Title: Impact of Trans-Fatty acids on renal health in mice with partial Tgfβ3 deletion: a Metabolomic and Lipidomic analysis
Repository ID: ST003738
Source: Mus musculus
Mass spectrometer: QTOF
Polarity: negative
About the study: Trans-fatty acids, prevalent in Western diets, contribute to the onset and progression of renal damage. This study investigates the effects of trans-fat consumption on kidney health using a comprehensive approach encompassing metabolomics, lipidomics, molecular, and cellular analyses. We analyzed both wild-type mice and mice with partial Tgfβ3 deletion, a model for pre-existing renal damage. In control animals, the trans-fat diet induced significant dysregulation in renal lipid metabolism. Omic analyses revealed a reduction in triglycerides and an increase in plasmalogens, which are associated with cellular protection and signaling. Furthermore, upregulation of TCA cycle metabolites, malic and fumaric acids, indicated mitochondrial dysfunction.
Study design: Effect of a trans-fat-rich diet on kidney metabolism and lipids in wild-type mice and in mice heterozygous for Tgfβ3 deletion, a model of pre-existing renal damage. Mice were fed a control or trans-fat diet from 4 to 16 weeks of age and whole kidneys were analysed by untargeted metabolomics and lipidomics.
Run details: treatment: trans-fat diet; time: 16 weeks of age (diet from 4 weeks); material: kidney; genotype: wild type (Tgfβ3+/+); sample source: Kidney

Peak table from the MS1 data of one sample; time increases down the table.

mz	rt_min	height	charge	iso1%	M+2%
250.145	27.30	9.2e2	-	-	-
203.943	27.32	1.2e3	-	-	-
660.821	27.32	1.1e3	-	-	-
148.951	27.32	1.0e3	-	-	-
336.873	27.34	1.2e3	-	-	-
178.951	27.34	1.2e3	-	-	-
165.979	27.35	1.1e3	-	-	-
353.857	27.35	9.3e2	-	-	-
151.895	27.37	1.2e3	-	-	-
290.934	27.39	9.6e2	-	-	-
262.911	27.40	1.1e3	-	-	-
351.906	27.40	9.3e2	-	-	-
291.885	27.40	9.3e2	-	-	-
308.907	27.42	9.2e2	-	-	-
489.828	27.45	1.1e3	-	-	-
143.938	27.47	1.3e3	-	-	-
341.109	27.54	1.6e3	-	-	-
310.966	27.54	9.7e2	-	-	-
180.913	27.55	1.9e3	-	-	-
178.952	27.57	1.4e3	-	-	-
144.922	27.57	1.2e3	-	-	-
336.860	27.57	1.2e3	-	-	-
268.982	27.59	9.5e2	-	-	-
219.966	27.60	1.3e3	-	-	-
191.931	27.60	1.3e3	-	-	-
213.916	27.64	1.2e3	-	-	-
339.988	27.64	1.1e3	-	-	-
990.943	27.64	1.1e3	-	-	-
540.820	27.64	1.0e3	-	-	-
533.020	27.64	9.1e2	-	-	-
650.865	27.65	1.0e3	-	-	-
384.865	27.65	9.3e2	-	-	-
151.895	27.67	1.1e3	-	-	-
1065.992	27.67	9.8e2	-	-	-
796.962	27.67	9.4e2	-	-	-
178.992	27.69	1.1e3	-	-	-
191.000	27.69	9.9e2	-	-	-
472.836	27.70	1.0e3	-	-	-
1040.941	27.70	9.2e2	-	-	-
180.900	27.72	2.7e3	-	-	-
324.889	27.72	1.3e3	-	-	-
191.931	27.72	1.2e3	-	-	-
160.976	27.74	2.5e3	-	-	-
166.924	27.74	1.4e3	-	-	-
188.933	27.74	1.3e3	-	-	-
165.938	27.77	1.3e3	-	-	-
336.877	27.77	1.2e3	-	-	-
592.835	27.77	1.2e3	-	-	-
250.145	27.79	1.1e3	-	-	-
712.836	27.79	9.1e2	-	-	-
266.151	27.80	1.0e3	-	-	-
173.909	27.82	9.3e2	-	-	-
207.920	27.84	1.3e3	-	-	-
178.992	27.84	1.1e3	-	-	-
191.949	27.85	2.7e3	-	-	-
178.978	27.85	1.3e3	-	-	-
488.830	27.85	1.3e3	-	-	-
371.901	27.87	1.2e3	-	-	-
184.920	27.89	9.8e2	-	-	-
278.911	27.90	1.1e3	-	-	-
180.914	27.92	1.5e3	-	-	-
301.931	27.94	1.0e3	-	-	-
143.938	27.95	1.4e3	-	-	-
290.932	27.95	1.2e3	-	-	-
336.870	27.95	1.1e3	-	-	-
291.885	27.97	1.1e3	-	-	-
170.911	27.99	1.2e3	-	-	-
274.864	27.99	1.0e3	-	-	-
878.087	28.00	9.6e2	-	-	-
397.227	28.00	9.4e2	-	-	-
462.876	28.02	1.4e3	-	-	-
236.949	28.02	1.0e3	-	-	-
276.898	28.04	9.8e2	-	-	-
246.936	28.05	9.8e2	-	-	-
422.971	28.05	9.8e2	-	-	-
290.936	28.05	9.4e2	-	-	-
152.900	28.07	1.5e3	-	-	-
188.943	28.07	1.5e3	-	-	-
305.861	28.07	9.8e2	-	-	-
390.875	28.09	9.8e2	-	-	-
221.024	28.09	9.5e2	-	-	-
97.946	28.09	9.4e2	-	-	-
263.868	28.12	1.7e3	-	-	-
340.204	28.12	1.1e3	-	-	-
306.913	28.14	1.4e3	-	-	-
365.889	28.14	1.3e3	-	-	-
353.858	28.14	1.1e3	-	-	-
180.913	28.15	1.7e3	-	-	-
148.953	28.22	1.3e3	-	-	-
233.945	28.22	9.4e2	-	-	-
95.953	28.24	1.0e3	-	-	-
540.820	28.24	9.4e2	-	-	-
458.863	28.25	1.2e3	-	-	-
1049.934	28.27	1.1e3	-	-	-
301.932	28.27	1.0e3	-	-	-
162.933	28.27	9.2e2	-	-	-
392.880	28.29	9.6e2	-	-	-
180.902	28.30	3.3e3	-	-	-
143.937	28.30	1.3e3	-	-	-
178.954	28.32	1.2e3	-	-	-
191.931	28.34	1.2e3	-	-	-
524.975	28.34	9.7e2	-	-	-
188.947	28.35	1.5e3	-	-	-
972.934	28.35	1.2e3	-	-	-
134.988	28.35	1.1e3	-	-	-
174.908	28.39	1.0e3	-	-	-
178.993	28.40	9.6e2	-	-	-
562.962	28.42	9.8e2	-	-	-
256.894	28.45	1.0e3	-	-	-
219.931	28.45	9.4e2	-	-	-
303.882	28.45	9.4e2	-	-	-
188.943	28.47	1.6e3	-	-	-
178.977	28.47	1.5e3	-	-	-
236.928	28.47	1.1e3	-	-	-
295.990	28.50	1.0e3	-	-	-
372.974	28.50	9.3e2	-	-	-
310.860	28.50	9.2e2	-	-	-
266.151	28.54	9.2e2	-	-	-
213.015	28.57	1.0e3	-	-	-
340.858	28.57	9.7e2	-	-	-
151.896	28.59	1.4e3	-	-	-
191.931	28.62	1.2e3	-	-	-
290.935	28.62	1.0e3	-	-	-
482.814	28.64	1.1e3	-	-	-
474.842	28.64	1.0e3	-	-	-
150.961	28.65	1.2e3	-	-	-
592.835	28.65	1.1e3	-	-	-
131.968	28.65	1.1e3	-	-	-
92.903	28.65	1.1e3	-	-	-
178.977	28.67	1.2e3	-	-	-
134.988	28.67	1.2e3	-	-	-
376.927	28.67	1.0e3	-	-	-
179.904	28.69	1.0e3	-	-	-
117.936	28.72	1.1e3	-	-	-
339.876	28.72	1.1e3	-	-	-
854.969	28.72	9.4e2	-	-	-
344.979	28.72	9.1e2	-	-	-
398.884	28.75	1.2e3	-	-	-
806.982	28.77	1.1e3	-	-	-
375.843	28.79	1.9e3	-	-	-
303.882	28.79	9.5e2	-	-	-
838.939	28.80	2.8e3	-	-	-
191.000	28.80	9.5e2	-	-	-
336.875	28.82	1.1e3	-	-	-
191.931	28.82	1.0e3	-	-	-
656.883	28.82	9.4e2	-	-	-
221.024	28.82	9.1e2	-	-	-
289.936	28.84	1.4e3	-	-	-
754.076	28.84	9.4e2	-	-	-
136.910	28.85	4.1e3	-	-	-
162.933	28.85	1.1e3	-	-	-
266.151	28.85	1.0e3	-	-	-
724.955	28.85	9.7e2	-	-	-
350.860	28.87	1.1e3	-	-	-
321.895	28.87	1.1e3	-	-	-
269.131	28.90	1.0e3	-	-	-
366.906	28.92	1.4e3	-	-	-
1000.941	28.92	1.0e3	-	-	-
365.894	28.94	9.5e2	-	-	-
291.884	28.94	9.4e2	-	-	-
160.976	28.95	2.1e3	-	-	-
294.886	28.95	1.0e3	-	-	-
324.888	28.99	1.6e3	-	-	-
233.933	28.99	1.0e3	-	-	-
321.893	28.99	9.2e2	-	-	-
468.832	29.00	9.4e2	-	-	-
114.949	29.02	1.5e3	-	-	-
141.889	29.02	9.6e2	-	-	-
310.963	29.07	1.2e3	-	-	-
489.826	29.09	1.1e3	-	-	-
217.952	29.10	1.0e3	-	-	-
173.909	29.10	9.4e2	-	-	-
263.868	29.12	1.8e3	-	-	-
143.938	29.12	1.4e3	-	-	-
256.934	29.12	1.3e3	-	-	-
213.916	29.12	1.3e3	-	-	-
250.145	29.14	1.1e3	-	-	-
505.803	29.14	9.9e2	-	-	-
184.920	29.14	9.8e2	-	-	-
384.864	29.15	9.7e2	-	-	-
296.990	29.17	1.3e3	-	-	-
276.896	29.17	1.0e3	-	-	-
180.903	29.19	2.7e3	-	-	-
147.011	29.19	1.4e3	-	-	-
301.931	29.19	1.1e3	-	-	-
458.863	29.19	9.8e2	-	-	-
468.833	29.19	9.5e2	-	-	-
340.858	29.19	9.2e2	-	-	-
351.907	29.19	9.1e2	-	-	-
624.802	29.19	9.1e2	-	-	-
173.871	29.20	2.6e3	-	-	-
303.882	29.20	9.8e2	-	-	-
188.947	29.24	1.4e3	-	-	-
229.917	29.25	9.8e2	-	-	-
178.992	29.27	1.2e3	-	-	-
188.933	29.29	1.6e3	-	-	-
233.930	29.30	1.0e3	-	-	-
301.931	29.30	1.0e3	-	-	-
162.933	29.30	9.6e2	-	-	-
482.815	29.30	9.2e2	-	-	-
211.918	29.32	2.1e3	-	-	-
122.931	29.34	1.9e3	-	-	-
180.914	29.34	1.8e3	-	-	-
344.979	29.34	9.4e2	-	-	-
219.951	29.35	1.0e3	-	-	-
336.870	29.37	1.3e3	-	-	-
191.931	29.37	1.1e3	-	-	-
225.897	29.37	1.1e3	-	-	-
188.943	29.40	1.5e3	-	-	-
291.885	29.40	1.1e3	-	-	-
233.936	29.40	9.3e2	-	-	-
131.968	29.44	1.1e3	-	-	-
390.876	29.45	9.5e2	-	-	-
148.955	29.47	1.5e3	-	-	-
104.955	29.47	9.6e2	-	-	-
449.970	29.52	1.2e3	-	-	-
290.935	29.54	1.2e3	-	-	-
295.990	29.54	1.1e3	-	-	-
336.867	29.54	1.0e3	-	-	-
191.001	29.54	1.0e3	-	-	-
136.863	29.55	2.3e3	-	-	-
370.003	29.57	1.5e3	-	-	-
174.878	29.59	2.1e3	-	-	-
188.933	29.59	1.4e3	-	-	-
310.962	29.59	1.1e3	-	-	-
222.950	29.60	1.5e3	-	-	-
528.971	29.60	9.4e2	-	-	-
353.856	29.60	9.3e2	-	-	-
533.020	29.62	1.0e3	-	-	-
152.899	29.64	1.5e3	-	-	-
306.915	29.64	1.0e3	-	-	-
406.861	29.65	2.2e3	-	-	-
174.908	29.69	1.1e3	-	-	-
524.975	29.69	9.9e2	-	-	-
344.979	29.70	1.1e3	-	-	-
376.926	29.72	9.5e2	-	-	-
309.860	29.72	9.5e2	-	-	-
666.838	29.74	1.0e3	-	-	-
512.971	29.74	9.4e2	-	-	-
160.976	29.79	2.1e3	-	-	-
196.920	29.80	1.2e3	-	-	-
152.979	29.82	1.2e3	-	-	-
301.932	29.82	9.4e2	-	-	-
180.900	29.84	3.2e3	-	-	-
178.977	29.84	1.2e3	-	-	-
489.830	29.84	1.0e3	-	-	-
250.983	29.85	1.1e3	-	-	-
666.062	29.85	9.6e2	-	-	-
365.889	29.87	1.3e3	-	-	-
131.968	29.87	1.0e3	-	-	-
458.864	29.87	9.3e2	-	-	-
148.954	29.89	1.2e3	-	-	-
576.862	29.89	1.0e3	-	-	-
336.868	29.92	1.2e3	-	-	-
421.841	29.92	1.1e3	-	-	-
351.906	29.94	1.0e3	-	-	-
468.833	29.94	9.4e2	-	-	-
274.864	29.94	9.4e2	-	-	-
447.973	29.95	1.7e3	-	-	-
219.966	29.95	1.5e3	-	-	-
188.933	29.95	1.4e3	-	-	-
458.001	29.97	3.3e3	-	-	-
730.050	29.97	9.9e2	-	-	-
340.857	29.99	1.1e3	-	-	-
650.865	29.99	1.0e3	-	-	-
266.151	29.99	1.0e3	-	-	-
147.964	30.00	1.9e3	-	-	-
1144.926	30.00	1.1e3	-	-	-
272.866	30.00	9.8e2	-	-	-
295.988	30.00	9.2e2	-	-	-
339.988	30.02	1.2e3	-	-	-
511.821	30.02	9.2e2	-	-	-
148.957	30.04	1.4e3	-	-	-
278.912	30.05	1.2e3	-	-	-
539.896	30.05	9.6e2	-	-	-
97.946	30.07	1.1e3	-	-	-
804.069	30.07	1.0e3	-	-	-
352.919	30.07	9.5e2	-	-	-
163.926	30.09	1.5e3	-	-	-
236.928	30.09	1.4e3	-	-	-
191.930	30.09	1.1e3	-	-	-
236.946	30.09	9.8e2	-	-	-
488.831	30.15	1.3e3	-	-	-
290.934	30.15	1.1e3	-	-	-
162.933	30.15	1.0e3	-	-	-
229.916	30.20	9.6e2	-	-	-
295.990	30.22	1.0e3	-	-	-
302.927	30.22	9.3e2	-	-	-
143.937	30.25	1.5e3	-	-	-
178.992	30.25	9.5e2	-	-	-
310.860	30.25	9.3e2	-	-	-
521.991	30.27	1.4e3	-	-	-
305.861	30.27	9.2e2	-	-	-
338.984	30.29	2.9e3	-	-	-
420.841	30.30	3.8e3	-	-	-
225.915	30.30	9.4e2	-	-	-
191.930	30.32	1.3e3	-	-	-
344.979	30.32	1.0e3	-	-	-
131.968	30.32	9.3e2	-	-	-
384.983	30.34	3.2e3	-	-	-
329.029	30.34	2.1e3	-	-	-
505.803	30.34	1.1e3	-	-	-
644.849	30.34	1.0e3	-	-	-
179.904	30.34	9.7e2	-	-	-
117.936	30.34	9.5e2	-	-	-
291.884	30.35	1.1e3	-	-	-
180.914	30.37	1.8e3	-	-	-
878.087	30.37	9.4e2	-	-	-
738.946	30.39	2.5e3	-	-	-
437.815	30.39	1.3e3	-	-	-
340.204	30.39	1.2e3	-	-	-
938.933	30.40	2.1e3	-	-	-
336.877	30.40	1.1e3	-	-	-
295.988	30.40	1.1e3	-	-	-
209.927	30.42	2.0e3	-	-	-
299.934	30.44	2.4e3	-	-	-
301.932	30.44	1.0e3	-	-	-
157.931	30.45	1.2e3	-	-	-
217.952	30.45	1.1e3	-	-	-
511.821	30.45	9.6e2	-	-	-
336.870	30.47	1.3e3	-	-	-
137.902	30.47	1.2e3	-	-	-
681.057	30.47	9.3e2	-	-	-
459.002	30.50	1.3e3	-	-	-
321.896	30.52	9.3e2	-	-	-
182.898	30.54	1.4e3	-	-	-
170.911	30.54	9.1e2	-	-	-
152.979	30.55	1.2e3	-	-	-
329.958	30.55	9.4e2	-	-	-
628.963	30.55	9.1e2	-	-	-
191.948	30.57	2.5e3	-	-	-
666.836	30.57	1.1e3	-	-	-
236.948	30.57	1.0e3	-	-	-
339.877	30.57	9.1e2	-	-	-
254.935	30.59	2.6e3	-	-	-
225.897	30.59	1.1e3	-	-	-
472.839	30.59	9.8e2	-	-	-
363.929	30.59	9.5e2	-	-	-
375.951	30.60	2.8e3	-	-	-
336.859	30.60	1.2e3	-	-	-
524.977	30.60	1.0e3	-	-	-
291.887	30.60	1.0e3	-	-	-
188.946	30.62	1.7e3	-	-	-
538.961	30.62	1.3e3	-	-	-
239.947	30.62	9.5e2	-	-	-
129.880	30.64	2.1e3	-	-	-
188.933	30.64	1.4e3	-	-	-
229.917	30.64	9.8e2	-	-	-
489.827	30.65	1.0e3	-	-	-
460.000	30.65	9.8e2	-	-	-
309.861	30.65	9.3e2	-	-	-
256.894	30.65	9.2e2	-	-	-
376.950	30.67	1.0e3	-	-	-
295.991	30.67	9.2e2	-	-	-
255.010	30.69	1.6e3	-	-	-
310.963	30.69	1.3e3	-	-	-
136.894	30.69	9.6e2	-	-	-
353.857	30.69	9.5e2	-	-	-
164.928	30.72	3.1e3	-	-	-
218.869	30.72	2.9e3	-	-	-
272.866	30.72	9.8e2	-	-	-
688.950	30.77	2.3e3	-	-	-
191.931	30.77	1.3e3	-	-	-
266.151	30.77	1.0e3	-	-	-
233.945	30.77	9.5e2	-	-	-
290.935	30.77	9.1e2	-	-	-
262.911	30.79	1.2e3	-	-	-
422.971	30.79	9.1e2	-	-	-
363.926	30.82	9.2e2	-	-	-
355.029	30.84	2.2e3	-	-	-
1047.936	30.84	1.5e3	-	-	-
293.987	30.84	1.4e3	-	-	-
606.038	30.85	1.6e3	-	-	-
178.977	30.85	1.3e3	-	-	-
468.837	30.85	9.5e2	-	-	-
144.923	30.87	1.0e3	-	-	-
118.943	30.89	1.4e3	-	-	-
250.982	30.89	9.6e2	-	-	-
97.946	30.89	9.3e2	-	-	-
151.895	30.90	1.3e3	-	-	-
188.933	30.90	1.2e3	-	-	-
294.887	30.90	1.1e3	-	-	-
340.857	30.90	9.8e2	-	-	-
670.028	30.94	9.4e2	-	-	-
181.992	30.95	1.3e3	-	-	-
458.863	30.95	1.0e3	-	-	-
191.000	30.95	9.4e2	-	-	-
532.019	30.97	2.1e3	-	-	-
392.882	31.00	9.4e2	-	-	-
229.918	31.00	9.2e2	-	-	-
376.926	31.04	9.7e2	-	-	-
131.968	31.04	9.4e2	-	-	-
384.864	31.04	9.4e2	-	-	-
351.907	31.04	9.3e2	-	-	-
788.942	31.05	2.7e3	-	-	-
294.993	31.05	2.6e3	-	-	-
730.051	31.05	9.8e2	-	-	-
1038.927	31.07	1.2e3	-	-	-
489.828	31.07	9.3e2	-	-	-
339.878	31.07	9.2e2	-	-	-
